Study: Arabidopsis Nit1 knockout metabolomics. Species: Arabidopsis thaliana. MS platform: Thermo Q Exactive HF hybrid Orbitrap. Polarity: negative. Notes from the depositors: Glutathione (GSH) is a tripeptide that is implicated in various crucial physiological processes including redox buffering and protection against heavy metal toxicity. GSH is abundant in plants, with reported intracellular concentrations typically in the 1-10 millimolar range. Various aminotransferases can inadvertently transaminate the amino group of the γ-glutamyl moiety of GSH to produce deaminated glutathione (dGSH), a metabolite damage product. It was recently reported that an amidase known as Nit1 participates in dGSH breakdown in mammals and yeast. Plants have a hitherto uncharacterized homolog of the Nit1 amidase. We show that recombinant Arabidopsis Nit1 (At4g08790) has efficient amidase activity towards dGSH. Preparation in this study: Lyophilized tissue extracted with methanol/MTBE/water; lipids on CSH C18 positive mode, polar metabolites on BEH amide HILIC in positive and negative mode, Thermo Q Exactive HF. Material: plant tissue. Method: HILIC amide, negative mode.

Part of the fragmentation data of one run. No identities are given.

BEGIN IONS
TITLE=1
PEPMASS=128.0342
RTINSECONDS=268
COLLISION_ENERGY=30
128.0343 100
82.0290 2
111.8951 1
END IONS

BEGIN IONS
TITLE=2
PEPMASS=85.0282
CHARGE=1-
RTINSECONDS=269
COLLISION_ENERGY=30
55.0176 100
57.0332 89
85.0283 53
55.9104 10
END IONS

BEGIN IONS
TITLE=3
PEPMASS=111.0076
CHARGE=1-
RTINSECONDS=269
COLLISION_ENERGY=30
83.0126 100
55.0176 29
111.0076 18
END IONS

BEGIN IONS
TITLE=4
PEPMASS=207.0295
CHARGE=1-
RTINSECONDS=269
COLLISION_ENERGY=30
119.0491 100
207.0296 56
163.0392 18
END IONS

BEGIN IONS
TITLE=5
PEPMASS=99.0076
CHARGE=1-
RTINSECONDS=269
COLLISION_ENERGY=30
71.0126 100
99.0076 9
53.0021 3
END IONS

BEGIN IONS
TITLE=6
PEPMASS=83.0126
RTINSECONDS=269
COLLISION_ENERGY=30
83.0126 100
55.0176 71
80.0775 6
END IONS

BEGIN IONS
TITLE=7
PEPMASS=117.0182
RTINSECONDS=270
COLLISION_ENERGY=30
73.0282 100
117.0183 21
99.9247 15
99.0076 8
END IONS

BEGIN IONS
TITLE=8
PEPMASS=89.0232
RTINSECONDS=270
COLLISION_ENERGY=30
89.0232 100
59.0126 4
71.0127 4
67.7730 2
END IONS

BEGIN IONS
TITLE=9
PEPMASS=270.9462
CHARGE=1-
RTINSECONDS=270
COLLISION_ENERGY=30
78.9176 100
270.9463 3
END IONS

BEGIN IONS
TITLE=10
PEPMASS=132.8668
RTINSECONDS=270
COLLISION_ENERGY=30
132.8668 100
72.9918 5
75.0074 4
115.0025 2
71.0128 1
END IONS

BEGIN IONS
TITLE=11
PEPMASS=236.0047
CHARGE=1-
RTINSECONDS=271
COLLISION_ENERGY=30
61.9870 100
142.9976 9
END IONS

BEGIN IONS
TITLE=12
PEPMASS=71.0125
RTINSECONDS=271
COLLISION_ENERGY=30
71.0126 100
53.0020 11
68.9968 3
END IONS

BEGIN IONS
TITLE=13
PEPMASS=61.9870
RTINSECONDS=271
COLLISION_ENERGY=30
61.9870 100
END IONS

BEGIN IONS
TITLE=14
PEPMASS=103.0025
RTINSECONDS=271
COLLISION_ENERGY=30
59.0125 100
103.0027 7
END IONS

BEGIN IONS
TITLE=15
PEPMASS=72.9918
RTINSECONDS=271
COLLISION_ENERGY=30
72.9918 100
70.2553 2
END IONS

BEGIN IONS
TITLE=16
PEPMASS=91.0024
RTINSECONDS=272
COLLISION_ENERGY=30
55.0838 100
81.5226 99
83.8596 88
51.7197 83
END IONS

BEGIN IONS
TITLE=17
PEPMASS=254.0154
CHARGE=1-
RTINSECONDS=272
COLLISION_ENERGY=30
61.9870 100
END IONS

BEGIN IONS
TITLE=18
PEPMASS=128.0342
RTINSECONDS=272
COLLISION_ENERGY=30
128.0343 100
82.0284 2
69.0794 1
67.9814 1
69.0752 1
END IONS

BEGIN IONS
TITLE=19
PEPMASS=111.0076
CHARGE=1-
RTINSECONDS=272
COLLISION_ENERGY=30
83.0126 100
55.0176 27
111.0076 19
END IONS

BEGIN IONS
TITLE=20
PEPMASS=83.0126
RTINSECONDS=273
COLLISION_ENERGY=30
83.0126 100
55.0176 93
51.0644 9
END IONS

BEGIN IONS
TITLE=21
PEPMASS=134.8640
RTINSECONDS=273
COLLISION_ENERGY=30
134.8643 100
134.8936 14
135.0503 1
END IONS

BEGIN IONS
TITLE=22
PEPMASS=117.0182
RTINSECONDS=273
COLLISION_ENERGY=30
73.0282 100
117.0181 21
99.9247 17
99.0076 11
END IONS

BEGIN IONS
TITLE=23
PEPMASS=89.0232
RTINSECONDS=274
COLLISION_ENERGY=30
89.0232 100
59.0127 6
71.0126 4
54.1264 2
87.2956 2
END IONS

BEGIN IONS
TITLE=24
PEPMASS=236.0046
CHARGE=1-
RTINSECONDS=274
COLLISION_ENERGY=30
61.9870 100
142.9976 11
END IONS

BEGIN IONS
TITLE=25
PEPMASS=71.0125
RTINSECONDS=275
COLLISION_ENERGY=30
71.0125 100
53.0019 10
68.9969 4
END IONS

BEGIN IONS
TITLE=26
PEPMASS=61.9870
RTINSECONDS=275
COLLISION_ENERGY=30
61.9870 100
END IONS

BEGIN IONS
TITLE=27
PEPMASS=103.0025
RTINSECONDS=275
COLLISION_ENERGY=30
59.0125 100
103.0024 6
END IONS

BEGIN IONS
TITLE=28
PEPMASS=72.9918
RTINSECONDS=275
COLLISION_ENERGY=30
72.9918 100
73.0283 12
73.0166 3
END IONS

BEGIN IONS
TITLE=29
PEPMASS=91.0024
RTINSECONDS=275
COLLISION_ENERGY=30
88.2459 100
77.8236 98
71.3982 86
END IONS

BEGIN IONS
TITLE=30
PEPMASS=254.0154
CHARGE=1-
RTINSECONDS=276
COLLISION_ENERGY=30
61.9870 100
END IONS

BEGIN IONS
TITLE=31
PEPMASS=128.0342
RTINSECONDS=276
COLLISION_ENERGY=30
128.0343 100
82.0285 1
84.0443 1
94.0872 1
END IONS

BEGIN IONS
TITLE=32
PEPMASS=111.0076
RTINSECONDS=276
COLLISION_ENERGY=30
83.0126 100
55.0176 28
111.0076 18
END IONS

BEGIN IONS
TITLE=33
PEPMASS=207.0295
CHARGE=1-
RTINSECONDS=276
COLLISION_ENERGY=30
119.0491 100
207.0296 51
163.0392 17
END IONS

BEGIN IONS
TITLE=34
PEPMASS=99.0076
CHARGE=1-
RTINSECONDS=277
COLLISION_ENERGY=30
71.0126 100
99.0076 10
53.0022 3
68.9971 3
END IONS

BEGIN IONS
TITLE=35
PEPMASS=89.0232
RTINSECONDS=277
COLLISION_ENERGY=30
89.0232 100
71.0125 4
64.3167 3
51.9278 3
END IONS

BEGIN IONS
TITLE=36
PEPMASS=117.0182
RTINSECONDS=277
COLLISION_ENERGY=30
73.0282 100
99.9247 26
117.0186 16
99.0076 11
60.9003 2
END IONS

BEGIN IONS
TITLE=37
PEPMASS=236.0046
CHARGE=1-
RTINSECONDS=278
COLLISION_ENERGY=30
61.9870 100
142.9977 11
END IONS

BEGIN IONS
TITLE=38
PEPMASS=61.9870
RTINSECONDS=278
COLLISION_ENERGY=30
61.9870 100
END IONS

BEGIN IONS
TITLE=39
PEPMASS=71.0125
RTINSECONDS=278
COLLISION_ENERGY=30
71.0125 100
53.0019 11
68.9969 4
END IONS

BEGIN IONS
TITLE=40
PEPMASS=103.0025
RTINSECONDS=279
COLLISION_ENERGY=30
59.0125 100
103.0022 5
END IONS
